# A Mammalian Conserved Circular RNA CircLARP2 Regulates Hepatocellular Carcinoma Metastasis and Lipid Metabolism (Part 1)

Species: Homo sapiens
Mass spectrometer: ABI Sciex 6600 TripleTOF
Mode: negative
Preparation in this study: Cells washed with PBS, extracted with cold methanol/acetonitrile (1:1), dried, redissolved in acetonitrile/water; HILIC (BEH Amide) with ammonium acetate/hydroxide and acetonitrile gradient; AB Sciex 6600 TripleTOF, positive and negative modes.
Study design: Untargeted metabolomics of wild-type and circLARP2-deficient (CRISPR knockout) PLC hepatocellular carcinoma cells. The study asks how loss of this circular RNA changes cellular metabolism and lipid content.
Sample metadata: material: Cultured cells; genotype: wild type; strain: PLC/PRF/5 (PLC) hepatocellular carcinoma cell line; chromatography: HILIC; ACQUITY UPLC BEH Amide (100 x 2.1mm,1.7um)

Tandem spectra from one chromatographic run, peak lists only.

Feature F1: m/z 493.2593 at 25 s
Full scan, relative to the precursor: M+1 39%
493.2573/100,
283.1038/67,
485.2789/19,
96.9581/11,
485.3067/11,
489.2677/8,
146.9700/5,
114.9294/3,
187.0005/3,
265.1392/3,
284.1166/3,
325.1707/3,
339.1860/3,
409.2152/3,
489.2397/3,
490.2348/3

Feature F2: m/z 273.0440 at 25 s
193.0846/100,
137.0223/35,
79.9562/11,
80.9658/8,
179.9981/8,
63.9465/6,
143.9012/6,
187.9778/6,
245.0416/6

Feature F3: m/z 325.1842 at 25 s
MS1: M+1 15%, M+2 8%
325.1808/100,
183.0118/12,
170.0005/1,
239.0735/1,
198.0362/1

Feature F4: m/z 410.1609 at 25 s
325.1808/100,
397.2239/57,
339.1990/39,
326.1824/8,
61.9886/6,
183.0175/5

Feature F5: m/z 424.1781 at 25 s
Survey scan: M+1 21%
339.2016/100,
325.1783/73,
340.1960/19,
397.2183/7,
326.1850/6,
96.9581/4,
183.0137/4,
361.1547/4,
397.2351/4

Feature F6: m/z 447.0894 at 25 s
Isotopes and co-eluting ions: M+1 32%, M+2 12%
339.1938/100,
156.9986/27,
353.0455/10,
425.2559/8,
93.0332/6,
325.1783/6,
79.9574/4,
158.0002/4,
340.2012/4,
353.0640/4,
424.1757/4

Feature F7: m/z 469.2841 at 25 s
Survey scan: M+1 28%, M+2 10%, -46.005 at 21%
469.2798/100,
447.0964/18,
96.9622/4,
156.9933/3,
325.1656/3,
325.1808/3,
339.1886/3,
429.0864/3,
339.2145/2,
353.0455/2,
448.0893/2,
451.0597/2,
79.9549/1,
93.0305/1,
93.0386/1,
121.9445/1,
135.9717/1,
289.0858/1,
324.1579/1,
325.1935/1,
447.0548/1,
447.2093/1,
447.3014/1

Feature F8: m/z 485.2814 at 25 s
485.2882/100,
469.2859/10,
339.1964/1,
447.0905/1,
470.2818/1,
483.7603/1

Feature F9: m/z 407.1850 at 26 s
325.1833/100,
311.1584/21,
339.2042/5

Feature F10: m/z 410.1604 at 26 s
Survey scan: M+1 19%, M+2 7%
325.1808/100,
326.1850/8

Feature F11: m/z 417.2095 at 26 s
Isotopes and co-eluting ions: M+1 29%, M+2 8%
417.2041/100,
325.1859/52,
289.0524/3,
290.0638/3,
311.1609/3,
326.1723/3,
326.1850/3

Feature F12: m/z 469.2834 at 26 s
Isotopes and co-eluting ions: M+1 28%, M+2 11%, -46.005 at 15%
441.2506/100,
96.9581/8,
325.1783/8,
442.2577/6,
326.1824/4,
417.1984/4,
417.2214/4,
442.2370/4,
451.0686/4

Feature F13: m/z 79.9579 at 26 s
79.9599/100

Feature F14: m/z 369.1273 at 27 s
311.1683/100,
183.0156/14

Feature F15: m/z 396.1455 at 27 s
311.1683/100

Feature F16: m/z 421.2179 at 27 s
311.1733/100,
339.2042/89,
80.9670/86,
397.2267/25,
312.1656/12,
340.1986/12,
96.9594/6,
116.9295/6,
337.0596/6,
337.1938/6,
338.1336/6,
339.1421/6

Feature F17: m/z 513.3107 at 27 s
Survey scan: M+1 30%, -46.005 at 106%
513.3047/100,
339.2016/15,
80.9695/9,
339.1860/9,
311.1510/6,
311.1807/6,
421.2233/6,
421.2550/6,
59.0117/3,
79.9612/3,
96.9608/3,
312.1631/3,
421.1887/3

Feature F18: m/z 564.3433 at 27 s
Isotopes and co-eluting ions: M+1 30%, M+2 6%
564.3456/100,
41.9989/1

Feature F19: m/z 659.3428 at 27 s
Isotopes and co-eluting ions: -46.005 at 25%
564.3389/100,
565.3408/5

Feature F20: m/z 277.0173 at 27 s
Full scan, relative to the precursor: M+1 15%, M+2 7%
93.0386/100,
80.9695/46,
197.0606/19,
132.0500/9,
126.9098/7,
205.1685/7,
233.1512/5

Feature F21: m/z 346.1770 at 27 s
346.1752/100,
93.0319/80,
41.9980/60,
80.9658/60,
248.9680/60,
85.0078/40,
194.9184/40,
197.0626/40,
248.9547/40,
79.9524/20,
85.0000/20,
96.9567/20,
112.9929/20,
203.0065/20,
205.1524/20,
233.1512/20

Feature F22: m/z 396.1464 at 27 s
311.1708/100,
61.9919/5,
339.2093/5,
311.1981/5

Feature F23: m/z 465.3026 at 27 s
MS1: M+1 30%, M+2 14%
465.2978/100,
311.1609/19,
96.9608/13,
116.9234/1,
116.9325/1,
152.9804/1,
310.1776/1,
312.1531/1,
325.1808/1,
339.1938/1,
397.2183/1

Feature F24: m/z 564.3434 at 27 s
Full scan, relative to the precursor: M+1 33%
564.3456/100,
41.9998/1

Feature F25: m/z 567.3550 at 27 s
564.3389/100,
567.3471/10,
565.3474/5

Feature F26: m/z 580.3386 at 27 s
564.3356/100,
580.3397/87,
567.3404/28,
346.1804/11,
565.3374/5,
220.1449/4,
359.1787/4,
524.2565/4,
578.4896/4

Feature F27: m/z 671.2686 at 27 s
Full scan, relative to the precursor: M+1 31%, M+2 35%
580.3295/100,
564.3289/61,
567.3605/24,
346.1700/12,
581.3319/12,
581.3522/12,
146.9649/6,
220.1470/6,
346.1543/6,
359.1733/6,
383.1440/6,
523.2660/6,
565.3508/6

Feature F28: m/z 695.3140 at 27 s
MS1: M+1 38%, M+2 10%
695.3066/100,
671.2642/10,
59.0149/9,
580.3295/2,
564.3422/1,
653.3178/1,
672.2767/1,
693.0964/1,
325.1859/1,
410.1651/1,
567.3337/1

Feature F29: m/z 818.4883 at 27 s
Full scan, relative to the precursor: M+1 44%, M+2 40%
564.3489/100,
695.3104/70,
696.3334/6,
565.3441/5,
671.2715/5,
696.2889/5

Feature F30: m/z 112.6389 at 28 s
69.0013/100

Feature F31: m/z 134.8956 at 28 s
68.9966/100

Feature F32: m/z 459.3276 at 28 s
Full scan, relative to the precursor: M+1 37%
68.9966/100,
96.9553/100

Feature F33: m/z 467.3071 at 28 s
467.3064/100,
459.3218/72,
460.3282/12,
96.9650/7,
98.9565/5,
459.2706/5

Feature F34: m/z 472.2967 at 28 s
472.3012/100,
467.3004/33,
266.1285/10,
459.3097/8,
205.1644/5,
459.3429/5,
77.9734/3,
267.1266/3,
468.2820/3,
468.3033/3

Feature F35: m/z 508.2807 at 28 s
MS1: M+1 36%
508.2776/100,
472.2951/56,
473.2789/27,
42.0007/13,
467.3004/10,
266.1193/7,
59.0138/3,
85.0065/3,
232.1332/3,
279.8341/3,
284.1260/3,
284.1426/3,
339.1860/3,
459.3188/3,
459.3429/3

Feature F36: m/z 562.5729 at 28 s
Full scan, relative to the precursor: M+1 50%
508.2839/100,
472.3012/60,
472.2890/40,
473.2911/40,
508.3061/40,
509.2918/40,
41.9962/20,
59.0149/20,
112.9884/20,
297.1447/20,
483.1732/20

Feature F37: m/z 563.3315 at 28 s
563.3380/100,
41.9989/91,
85.0013/9,
346.1726/9,
483.1763/9,
187.0081/6

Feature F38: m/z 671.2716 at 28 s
564.3456/100

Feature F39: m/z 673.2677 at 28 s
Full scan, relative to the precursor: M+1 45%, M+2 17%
564.3556/100,
673.2643/54,
671.2533/37,
325.1833/16,
401.8666/10,
563.3279/10,
339.1783/5,
339.2068/5,
537.8692/5

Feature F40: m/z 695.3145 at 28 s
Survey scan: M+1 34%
695.3141/100,
59.0171/15,
564.3456/5,
673.2643/5,
671.2570/3,
673.2206/2,
693.1075/2,
311.1534/1,
564.3690/1,
653.3035/1,
673.3264/1,
693.1667/1

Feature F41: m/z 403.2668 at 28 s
290.8996/100,
196.9107/85,
112.9854/40,
194.9145/12,
309.8882/12,
68.9943/7,
102.9275/5,
107.9293/5,
123.9012/5,
214.8277/5,
246.9082/5,
289.9011/5,
303.7548/5,
196.8871/5

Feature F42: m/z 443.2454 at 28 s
359.1467/100,
403.2593/57,
427.2111/23,
290.8924/17,
196.9166/10,
404.2588/10,
112.9869/7,
360.1540/7,
428.2137/7,
443.2452/7

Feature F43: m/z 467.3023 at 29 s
467.3004/100,
96.9594/6,
359.1467/3,
427.2111/3,
403.2593/2,
427.2314/2,
132.8683/1,
359.1254/1,
360.1566/1,
403.2762/1,
428.2020/1,
443.2304/1

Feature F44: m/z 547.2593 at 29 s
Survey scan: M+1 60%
467.2943/100,
468.3063/5

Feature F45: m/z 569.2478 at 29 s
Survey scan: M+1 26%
569.2397/100,
467.3004/24,
449.2947/8,
96.9567/2,
148.0178/2,
265.1392/2,
311.1460/2,
311.1659/2,
468.2972/2,
567.4308/2,
567.4642/2

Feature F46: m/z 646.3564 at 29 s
564.3456/100,
569.2263/57,
311.1659/17,
346.1700/17,
368.1471/17,
586.3262/17,
210.0151/11,
368.1794/11,
428.1671/11,
449.2888/11,
467.2912/11,
565.3340/11,
570.2291/11,
149.9937/6,
325.1833/6,
326.1900/6,
449.2650/6,
467.2730/6,
565.3708/6,
567.4475/6

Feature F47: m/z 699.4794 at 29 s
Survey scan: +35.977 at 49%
699.4849/100,
61.9886/18,
564.3322/18,
569.2330/11,
569.2598/11,
428.1730/7,
467.3216/7,
298.1653/4,
368.1525/4,
508.2554/4,
509.2664/4,
509.2982/4,
565.3340/4,
586.3092/4,
586.3398/4,
646.3474/4

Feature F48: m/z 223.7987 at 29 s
123.9075/100,
125.9019/73,
61.9875/5,
134.8712/5

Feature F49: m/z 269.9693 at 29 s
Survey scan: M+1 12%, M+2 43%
148.0298/100,
78.9604/24,
79.9599/24,
59.0128/19,
132.0548/14,
180.8833/14,
57.9757/10,
146.9104/10,
150.0333/10,
178.8763/10,
114.9339/5,
121.9151/5,
122.9459/5,
123.8981/5,
125.8987/5,
126.1274/5,
126.9035/5,
148.8978/5,
196.0048/5,
209.1932/5,
225.9852/5,
238.0101/5

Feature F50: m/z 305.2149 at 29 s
79.9574/100,
61.9897/17,
114.9339/17,
132.0516/17,
96.9608/8,
109.9296/8,
118.9054/8,
158.9217/8,
218.0629/8

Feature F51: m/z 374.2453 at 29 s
374.2409/100,
164.0210/1,
289.1838/1,
290.1859/1,
305.2087/1
